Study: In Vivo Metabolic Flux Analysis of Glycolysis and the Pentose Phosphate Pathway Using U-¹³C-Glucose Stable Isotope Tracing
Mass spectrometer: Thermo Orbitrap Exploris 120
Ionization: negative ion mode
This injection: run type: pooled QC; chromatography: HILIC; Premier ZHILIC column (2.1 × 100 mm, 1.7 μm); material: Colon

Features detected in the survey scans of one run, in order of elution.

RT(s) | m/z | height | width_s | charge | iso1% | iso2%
579 | 107.024 | 3.5e4 | 3 | - | - | -
581 | 135.042 | 1.5e5 | 1 | - | - | -
581 | 145.027 | 1.1e5 | 2 | - | - | -
581 | 118.016 | 9.7e4 | 1 | - | - | -
581 | 92.025 | 2.3e4 | 1 | - | - | -
581 | 92.013 | 4.8e4 | 2 | - | - | -
582 | 82.028 | 2.7e4 | 1 | - | - | -
582 | 135.042 | 1.5e5 | 2 | - | - | -
582 | 80.002 | 1.4e5 | 6 | - | - | -
582 | 117.021 | 9.6e4 | 3 | - | - | -
582 | 112.015 | 5.5e4 | 2 | - | - | -
582 | 82.028 | 2.9e4 | 3 | - | - | -
582 | 106.028 | 2.8e4 | 3 | - | - | -
583 | 145.027 | 1.1e5 | 6 | - | - | -
583 | 108.032 | 4.4e4 | 7 | - | - | -
583 | 120.035 | 2.2e4 | 1 | - | - | -
583 | 84.991 | 1.1e5 | 3 | - | - | -
583 | 118.016 | 1.0e5 | 4 | - | - | -
583 | 107.024 | 3.2e4 | 3 | - | - | -
583 | 112.015 | 5.3e4 | 4 | - | - | -
583 | 92.013 | 5.0e4 | 4 | 1 | 13 | -
583 | 112.999 | 3.6e4 | 6 | - | - | -
585 | 123.019 | 4.2e4 | 5 | - | - | -
585 | 106.028 | 2.7e4 | 5 | - | - | -
586 | 107.024 | 3.4e4 | 3 | - | - | -
586 | 79.018 | 3.9e4 | 7 | - | - | -
586 | 147.019 | 3.9e4 | 15 | - | - | -
586 | 82.028 | 2.7e4 | 1 | - | - | -
586 | 92.025 | 2.3e4 | 3 | 1 | 6 | -
587 | 120.021 | 3.4e4 | 10 | - | - | -
587 | 135.042 | 1.5e5 | 1 | - | - | -
587 | 118.016 | 9.9e4 | 1 | - | - | -
587 | 117.021 | 9.1e4 | 1 | - | - | -
587 | 123.019 | 3.5e4 | 1 | - | - | -
587 | 134.011 | 4.7e4 | 3 | - | - | -
588 | 80.002 | 1.4e5 | 2 | - | - | -
588 | 84.991 | 1.1e5 | 6 | - | - | -
588 | 123.019 | 3.9e4 | 2 | - | - | -
588 | 79.018 | 3.8e4 | 4 | - | - | -
588 | 112.999 | 3.5e4 | 6 | - | - | -
